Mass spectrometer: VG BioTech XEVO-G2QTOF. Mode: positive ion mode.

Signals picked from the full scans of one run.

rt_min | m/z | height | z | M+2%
12.27 | 236.146 | 5.7e2 | - | -
12.27 | 207.159 | 3.2e2 | - | -
12.27 | 289.139 | 3.5e2 | - | -
12.28 | 236.968 | 3.2e2 | - | -
12.28 | 182.193 | 3.2e2 | - | -
12.29 | 242.285 | 4.3e2 | - | -
12.29 | 234.964 | 5.5e2 | - | -
12.29 | 251.189 | 3.4e2 | - | -
12.30 | 182.190 | 4.0e2 | - | -
12.30 | 111.090 | 3.5e2 | - | -
12.30 | 367.192 | 3.2e2 | - | -
12.30 | 234.960 | 3.9e2 | - | -
12.31 | 354.409 | 6.4e2 | - | -
12.31 | 251.184 | 3.2e2 | - | -
12.32 | 242.284 | 4.0e2 | - | -
12.32 | 391.285 | 3.1e2 | - | -
12.32 | 354.415 | 5.2e2 | - | -
12.32 | 136.021 | 3.2e2 | - | -
12.33 | 79.023 | 3.9e2 | - | -
12.33 | 236.961 | 4.7e2 | - | -
12.33 | 236.143 | 6.3e2 | - | -
12.33 | 289.144 | 4.4e2 | 1 | -
12.33 | 251.188 | 3.9e2 | - | -
12.34 | 234.963 | 6.5e2 | - | -
12.34 | 182.190 | 4.0e2 | - | -
12.35 | 187.127 | 3.4e2 | - | -
12.35 | 254.156 | 4.0e2 | - | -
12.35 | 171.150 | 6.1e2 | - | -
12.36 | 354.404 | 3.7e2 | - | -
12.36 | 251.186 | 4.0e2 | - | -
12.36 | 234.966 | 6.3e2 | - | -
12.36 | 171.148 | 5.7e2 | - | -
12.37 | 354.418 | 3.9e2 | - | -
12.37 | 236.140 | 3.4e2 | - | -
12.37 | 236.963 | 7.5e2 | - | -
12.37 | 254.151 | 5.3e2 | - | -
12.37 | 207.160 | 5.4e2 | - | -
12.38 | 354.406 | 4.5e2 | - | -
12.39 | 236.960 | 7.0e2 | - | -
12.39 | 124.087 | 5.8e2 | - | -
12.39 | 289.142 | 4.3e2 | - | -
12.39 | 234.963 | 6.6e2 | - | -
12.40 | 354.412 | 6.0e2 | - | -
12.40 | 245.117 | 6.7e2 | - | -
12.40 | 171.147 | 4.6e2 | - | -
12.40 | 242.288 | 3.7e2 | - | -
12.42 | 245.116 | 6.4e2 | - | -
12.42 | 289.145 | 3.6e2 | - | -
12.42 | 354.408 | 5.2e2 | - | -
12.43 | 111.092 | 3.6e2 | - | -
12.44 | 289.141 | 3.5e2 | - | -
12.44 | 349.180 | 3.7e2 | - | -
12.45 | 251.186 | 3.6e2 | - | -
12.46 | 289.138 | 3.1e2 | - | -
12.46 | 245.120 | 4.5e2 | - | -
12.46 | 284.329 | 3.2e2 | - | -
12.48 | 171.149 | 6.6e2 | - | -
12.49 | 536.166 | 4.7e2 | - | -
12.49 | 79.021 | 4.0e2 | - | -
12.49 | 130.161 | 4.6e2 | - | -
12.49 | 349.185 | 3.6e2 | - | -
12.49 | 182.191 | 3.1e2 | - | -
12.51 | 245.115 | 7.1e2 | - | -
12.51 | 536.161 | 3.3e2 | - | -
12.53 | 124.087 | 6.4e2 | - | -
12.53 | 289.142 | 5.3e2 | - | -
12.53 | 354.414 | 3.4e2 | - | -
12.53 | 354.409 | 7.0e2 | - | -
12.54 | 236.144 | 5.2e2 | - | -
12.55 | 182.191 | 3.9e2 | - | -
12.55 | 236.148 | 6.7e2 | - | -
12.56 | 245.115 | 6.4e2 | - | -
12.56 | 234.957 | 4.3e2 | - | -
12.56 | 354.404 | 3.2e2 | - | -
12.57 | 236.142 | 5.2e2 | - | -
12.57 | 254.154 | 5.1e2 | - | -
12.57 | 245.112 | 4.7e2 | - | -
12.57 | 354.409 | 5.7e2 | - | -
12.57 | 207.160 | 4.0e2 | - | -
12.58 | 111.091 | 4.1e2 | - | -
12.59 | 242.285 | 3.5e2 | - | -
12.59 | 103.131 | 4.0e2 | - | -
12.60 | 207.160 | 4.2e2 | - | -
12.60 | 335.199 | 3.6e2 | - | -
12.60 | 103.133 | 3.2e2 | - | -
12.60 | 251.186 | 3.6e2 | - | -
12.61 | 254.158 | 6.7e2 | - | -
12.61 | 182.190 | 5.9e2 | - | -
12.61 | 171.149 | 6.8e2 | - | -
12.61 | 236.961 | 5.4e2 | - | -
12.61 | 111.091 | 5.0e2 | - | -
12.61 | 289.142 | 4.5e2 | - | -
12.62 | 349.174 | 3.1e2 | - | -
12.62 | 245.116 | 6.9e2 | - | -
12.63 | 236.143 | 8.0e2 | - | -
12.63 | 234.964 | 7.5e2 | - | -
12.63 | 254.157 | 6.4e2 | - | -
12.63 | 191.958 | 3.2e2 | - | -
12.64 | 254.154 | 8.7e2 | - | -
12.64 | 251.184 | 3.3e2 | - | -
12.64 | 391.285 | 3.7e2 | - | -
12.65 | 104.107 | 5.7e2 | - | -
12.65 | 111.092 | 5.7e2 | - | -
12.65 | 236.964 | 6.2e2 | - | -
12.67 | 289.139 | 3.8e2 | - | -
12.68 | 142.097 | 3.2e2 | - | -
12.68 | 234.963 | 7.1e2 | - | -
12.68 | 207.158 | 3.5e2 | - | -
12.69 | 245.117 | 5.6e2 | - | -
12.70 | 254.154 | 4.3e2 | - | -
12.70 | 245.114 | 4.8e2 | - | -
12.70 | 251.188 | 3.8e2 | - | -
12.71 | 236.963 | 6.0e2 | - | -
12.71 | 130.158 | 4.2e2 | - | -
12.72 | 207.158 | 4.4e2 | 1 | -
12.72 | 245.117 | 4.6e2 | - | -
12.73 | 245.114 | 6.2e2 | - | -
12.73 | 236.143 | 6.2e2 | - | -
12.73 | 171.147 | 4.6e2 | - | -
12.73 | 289.143 | 3.2e2 | - | -
12.75 | 171.149 | 4.5e2 | - | -
12.75 | 79.020 | 3.2e2 | - | -
12.75 | 254.153 | 4.5e2 | - | -
12.75 | 153.139 | 4.3e2 | - | -
12.77 | 219.948 | 8.5e2 | - | -
12.77 | 254.157 | 3.5e2 | - | -
12.77 | 341.901 | 7.5e2 | - | -
12.77 | 495.857 | 3.8e2 | - | -
12.77 | 365.164 | 3.7e2 | - | -
12.77 | 146.994 | 3.2e2 | - | -
12.77 | 183.962 | 7.6e2 | - | -
12.77 | 219.951 | 6.5e2 | - | -
12.77 | 190.978 | 5.9e2 | - | -
12.77 | 99.969 | 5.8e2 | - | -
12.77 | 110.008 | 5.6e2 | - | -
12.77 | 372.258 | 5.0e2 | - | -
12.77 | 165.986 | 3.6e2 | - | -
12.77 | 314.903 | 3.3e2 | - | -
12.78 | 355.928 | 6.2e2 | - | -
12.78 | 88.075 | 5.3e2 | - | -
12.78 | 409.181 | 4.9e2 | - | -
12.78 | 127.965 | 3.3e2 | - | -
12.78 | 104.106 | 3.1e2 | - | -
12.78 | 179.991 | 4.7e2 | - | -
12.78 | 274.898 | 3.4e2 | - | -
12.78 | 445.048 | 4.9e2 | - | -
12.78 | 160.025 | 3.2e2 | - | -
12.78 | 304.895 | 6.3e2 | - | -
12.78 | 345.918 | 4.7e2 | - | -
12.78 | 315.929 | 4.7e2 | - | -
12.78 | 336.920 | 3.9e2 | - | -
12.78 | 220.537 | 3.7e2 | - | -
12.78 | 330.896 | 3.4e2 | - | -
12.78 | 257.939 | 3.3e2 | - | -
12.79 | 163.040 | 6.9e2 | - | -
12.79 | 225.988 | 4.6e2 | - | -
12.79 | 285.908 | 3.2e2 | - | -
12.79 | 282.994 | 3.6e2 | - | -
12.79 | 258.915 | 3.2e2 | - | -
12.79 | 153.959 | 6.9e2 | - | -
12.79 | 130.049 | 6.8e2 | - | -
12.79 | 129.513 | 5.8e2 | - | -
12.79 | 144.990 | 4.8e2 | - | -
12.79 | 92.503 | 8.7e2 | - | -
12.79 | 94.045 | 8.6e2 | - | -
12.79 | 125.971 | 6.4e2 | - | -
12.79 | 132.034 | 4.3e2 | - | -
12.79 | 286.909 | 4.1e2 | - | -
12.79 | 147.952 | 4.5e2 | - | -
12.80 | 295.890 | 5.6e2 | - | -
12.80 | 180.005 | 5.2e2 | - | -
12.80 | 89.008 | 5.1e2 | - | -
12.80 | 334.912 | 4.8e2 | - | -
12.80 | 158.002 | 4.1e2 | - | -
12.80 | 288.892 | 4.0e2 | - | -
12.80 | 285.914 | 3.7e2 | - | -
12.80 | 291.979 | 3.5e2 | - | -
12.80 | 127.969 | 3.5e2 | - | -
12.80 | 304.914 | 3.4e2 | - | -
12.80 | 263.889 | 3.2e2 | - | -
12.80 | 332.916 | 7.7e2 | - | -
12.80 | 117.959 | 7.6e2 | - | -
12.80 | 98.960 | 7.5e2 | - | -
12.80 | 138.979 | 6.0e2 | - | -
12.80 | 180.947 | 5.8e2 | - | -
12.80 | 273.898 | 5.4e2 | - | -
12.80 | 113.518 | 5.2e2 | - | -
12.80 | 226.011 | 4.8e2 | - | -
12.80 | 258.913 | 4.0e2 | - | -
12.80 | 288.897 | 3.6e2 | - | -
12.80 | 108.023 | 3.4e2 | - | -
12.80 | 306.920 | 3.4e2 | - | -
12.80 | 295.877 | 3.4e2 | - | -
12.80 | 99.969 | 8.3e2 | - | -
12.80 | 89.506 | 6.5e2 | - | -
12.80 | 174.957 | 6.4e2 | - | -
12.80 | 92.004 | 6.2e2 | - | -
12.80 | 148.060 | 5.3e2 | - | -
12.80 | 263.897 | 4.7e2 | - | -
12.80 | 167.997 | 3.5e2 | - | -
12.80 | 221.927 | 3.1e2 | - | -
12.80 | 109.521 | 8.7e2 | - | -
12.80 | 167.014 | 7.3e2 | - | -
12.80 | 102.033 | 7.0e2 | - | -
12.80 | 125.986 | 6.3e2 | - | -
12.80 | 154.990 | 3.5e2 | - | -
12.80 | 169.974 | 3.3e2 | - | -
12.80 | 196.995 | 5.8e2 | - | -
12.80 | 291.974 | 5.5e2 | - | -
12.80 | 182.021 | 5.4e2 | - | -
12.80 | 101.964 | 3.6e2 | - | -
12.80 | 100.510 | 5.1e2 | - | -
12.80 | 183.984 | 3.7e2 | - | -
12.80 | 153.992 | 3.7e2 | - | -
12.80 | 285.909 | 3.6e2 | - | -
12.81 | 190.981 | 6.7e2 | - | -
12.81 | 179.994 | 3.8e2 | - | -
12.81 | 176.954 | 3.8e2 | - | -
12.81 | 258.907 | 3.6e2 | - | -
12.81 | 188.961 | 3.2e2 | - | -
12.81 | 163.037 | 3.2e2 | - | -
12.81 | 236.954 | 4.0e2 | - | -
12.81 | 81.519 | 3.4e2 | - | -
12.81 | 203.975 | 3.8e2 | - | -
12.82 | 289.974 | 3.6e2 | - | -
12.82 | 176.952 | 3.1e2 | - | -
12.82 | 180.002 | 4.2e2 | - | -
12.82 | 187.982 | 6.9e2 | - | -
12.82 | 242.984 | 4.6e2 | - | -
12.82 | 258.911 | 5.2e2 | - | -
12.82 | 128.949 | 4.0e2 | - | -
12.83 | 183.963 | 4.5e2 | - | -
12.83 | 158.987 | 8.0e2 | - | -
12.83 | 165.984 | 5.9e2 | - | -
12.83 | 160.982 | 5.5e2 | - | -
12.84 | 144.986 | 3.4e2 | - | -
12.84 | 285.911 | 3.2e2 | - | -
12.84 | 169.977 | 6.7e2 | - | -
12.84 | 167.998 | 7.6e2 | - | -
12.84 | 284.907 | 5.1e2 | - | -
12.85 | 169.978 | 7.1e2 | - | -
12.85 | 153.958 | 4.1e2 | - | -
12.86 | 286.906 | 3.3e2 | - | -
12.86 | 137.988 | 3.1e2 | - | -
12.86 | 199.989 | 3.2e2 | - | -
12.86 | 138.979 | 3.4e2 | - | -
12.86 | 169.975 | 6.7e2 | - | -
12.86 | 282.917 | 3.4e2 | - | -
12.87 | 224.988 | 5.1e2 | - | -
12.87 | 127.971 | 4.2e2 | - | -
12.87 | 130.491 | 3.9e2 | - | -
12.87 | 181.980 | 3.6e2 | - | -
12.87 | 125.964 | 5.7e2 | - | -
12.87 | 282.913 | 4.0e2 | - | -
12.87 | 130.007 | 5.8e2 | - | -
12.87 | 313.905 | 3.4e2 | - | -
12.88 | 140.951 | 6.0e2 | - | -
12.88 | 153.961 | 4.0e2 | - | -
12.88 | 127.974 | 3.5e2 | - | -
12.88 | 179.996 | 3.5e2 | - | -
12.88 | 242.983 | 3.8e2 | - | -
12.88 | 91.505 | 6.8e2 | - | -
12.88 | 169.978 | 8.1e2 | - | -
12.88 | 166.954 | 3.6e2 | - | -
12.88 | 151.982 | 3.2e2 | - | -
12.88 | 108.961 | 5.1e2 | - | -
12.88 | 147.931 | 3.1e2 | - | -
12.89 | 143.040 | 3.6e2 | - | -
12.89 | 113.963 | 7.8e2 | - | -
12.89 | 102.012 | 3.8e2 | - | -
12.89 | 174.957 | 5.9e2 | - | -
12.89 | 172.956 | 6.7e2 | - | -
12.89 | 91.502 | 5.3e2 | - | -
12.90 | 127.974 | 4.8e2 | - | -
12.90 | 111.984 | 3.3e2 | - | -
12.90 | 143.039 | 3.2e2 | - | -
12.91 | 243.883 | 4.8e2 | - | -
12.91 | 146.980 | 3.7e2 | - | -
12.91 | 284.909 | 6.1e2 | - | -
12.91 | 201.975 | 4.5e2 | - | -
12.91 | 286.904 | 4.1e2 | - | -
12.92 | 199.977 | 4.2e2 | - | -
12.92 | 353.834 | 3.2e2 | - | -
12.92 | 258.889 | 4.5e2 | - | -
12.92 | 243.886 | 4.1e2 | 1 | -
12.92 | 258.913 | 6.1e2 | - | -
12.93 | 249.915 | 6.1e2 | 1 | -
12.93 | 160.983 | 5.0e2 | - | -
12.93 | 341.809 | 5.8e2 | - | -
12.93 | 253.910 | 4.0e2 | - | -
12.93 | 156.990 | 3.7e2 | - | -
12.93 | 166.985 | 3.5e2 | - | -
12.93 | 213.890 | 6.2e2 | - | -
12.93 | 354.838 | 4.1e2 | - | -
12.93 | 313.815 | 3.9e2 | 1 | -
12.93 | 283.912 | 7.2e2 | - | -
12.94 | 144.982 | 6.8e2 | - | -
12.94 | 253.906 | 3.1e2 | - | -
12.94 | 202.953 | 4.3e2 | - | -
12.94 | 137.962 | 3.7e2 | - | -
12.95 | 242.887 | 5.2e2 | - | -
12.95 | 178.989 | 3.6e2 | - | -
12.95 | 243.886 | 3.8e2 | - | -
12.95 | 109.022 | 5.2e2 | - | -
12.95 | 113.016 | 5.0e2 | - | -
12.95 | 239.889 | 3.4e2 | - | -
12.95 | 156.990 | 4.8e2 | - | -
12.95 | 115.963 | 3.6e2 | - | -
12.96 | 130.008 | 4.4e2 | - | -
12.96 | 183.988 | 3.9e2 | - | -
12.96 | 140.995 | 3.2e2 | - | -
12.96 | 143.959 | 4.3e2 | - | -
12.96 | 199.988 | 4.6e2 | - | -
12.96 | 183.984 | 3.5e2 | - | -
12.96 | 137.964 | 3.2e2 | - | -
12.97 | 239.892 | 3.9e2 | - | -
12.97 | 143.038 | 3.3e2 | - | -
12.97 | 142.958 | 3.1e2 | - | -
12.97 | 178.993 | 3.5e2 | - | -
12.97 | 146.981 | 3.1e2 | - | -
12.98 | 141.986 | 3.2e2 | - | -
12.98 | 223.992 | 4.3e2 | - | -
12.98 | 280.917 | 3.2e2 | - | -
13.00 | 98.512 | 8.0e2 | - | -
13.01 | 178.989 | 3.6e2 | - | -
13.01 | 186.981 | 5.3e2 | - | -
13.01 | 172.958 | 3.4e2 | - | -
13.01 | 159.966 | 5.2e2 | - | -
13.01 | 282.911 | 8.5e2 | - | -
13.02 | 172.956 | 4.0e2 | - | -
13.02 | 181.978 | 3.7e2 | - | -
13.02 | 183.986 | 5.2e2 | - | -
13.02 | 200.994 | 4.0e2 | - | -
13.02 | 90.007 | 3.4e2 | - | -
13.02 | 137.962 | 3.1e2 | - | -
13.03 | 199.983 | 4.8e2 | - | -
13.03 | 125.962 | 3.6e2 | - | -
13.03 | 137.987 | 4.0e2 | - | -
13.03 | 90.505 | 5.2e2 | - | -
13.03 | 156.990 | 3.5e2 | - | -
13.03 | 219.928 | 3.3e2 | - | -
13.03 | 202.951 | 8.2e2 | - | -
13.04 | 242.982 | 3.1e2 | - | -
13.04 | 111.521 | 3.5e2 | - | -
13.04 | 142.959 | 4.0e2 | - | -
13.04 | 141.983 | 3.1e2 | - | -
13.04 | 193.929 | 4.6e2 | - | -
13.05 | 169.965 | 8.5e2 | - | -
13.05 | 143.963 | 3.3e2 | - | -
13.05 | 149.988 | 4.9e2 | - | -
13.06 | 111.984 | 4.9e2 | - | -
13.06 | 96.959 | 5.3e2 | - | -
13.06 | 181.979 | 3.6e2 | - | -
13.06 | 139.965 | 4.5e2 | - | -
13.06 | 140.954 | 3.3e2 | - | -
13.06 | 140.996 | 3.3e2 | - | -
13.07 | 125.965 | 3.6e2 | - | -
13.07 | 169.962 | 4.4e2 | 2 | -
13.08 | 193.932 | 3.1e2 | - | -
13.08 | 114.969 | 3.7e2 | - | -
13.08 | 128.970 | 3.2e2 | - | -
13.09 | 178.991 | 3.9e2 | - | -
13.09 | 147.970 | 4.2e2 | - | -
13.09 | 159.968 | 7.5e2 | - | -
13.10 | 183.987 | 4.2e2 | - | -
13.10 | 147.973 | 3.8e2 | - | -
13.10 | 199.988 | 6.9e2 | - | -
13.11 | 169.969 | 7.9e2 | 2 | -
13.11 | 142.962 | 5.4e2 | - | -
13.11 | 258.886 | 4.3e2 | - | -
13.11 | 137.966 | 3.1e2 | - | -
13.11 | 143.961 | 4.4e2 | - | -
13.11 | 158.000 | 3.4e2 | - | -
13.11 | 202.951 | 7.9e2 | - | -
13.11 | 241.883 | 6.1e2 | - | -
13.12 | 112.955 | 3.6e2 | - | -
13.12 | 193.928 | 4.0e2 | - | -
13.13 | 143.959 | 5.7e2 | 1 | -
13.13 | 169.965 | 4.8e2 | - | -
13.14 | 258.891 | 3.4e2 | - | -
13.14 | 199.988 | 7.3e2 | - | -
13.14 | 184.961 | 3.1e2 | - | -
13.14 | 137.963 | 3.3e2 | - | -
13.14 | 114.971 | 3.1e2 | - | -
13.15 | 182.962 | 7.6e2 | 1 | -
13.15 | 140.996 | 3.8e2 | - | -
13.15 | 128.971 | 3.7e2 | - | -
13.16 | 241.887 | 4.4e2 | 1 | -
13.16 | 131.967 | 3.2e2 | - | -
13.16 | 182.957 | 3.2e2 | - | -
13.17 | 193.930 | 3.4e2 | - | -
13.17 | 178.990 | 3.4e2 | - | -
13.17 | 145.931 | 4.6e2 | - | -
13.17 | 159.962 | 4.6e2 | - | -
13.17 | 114.972 | 3.2e2 | - | -
13.18 | 202.951 | 6.7e2 | - | -
13.18 | 258.885 | 3.2e2 | - | -
13.18 | 182.962 | 5.5e2 | - | -
13.18 | 156.966 | 6.7e2 | - | -
13.19 | 97.971 | 5.2e2 | - | -
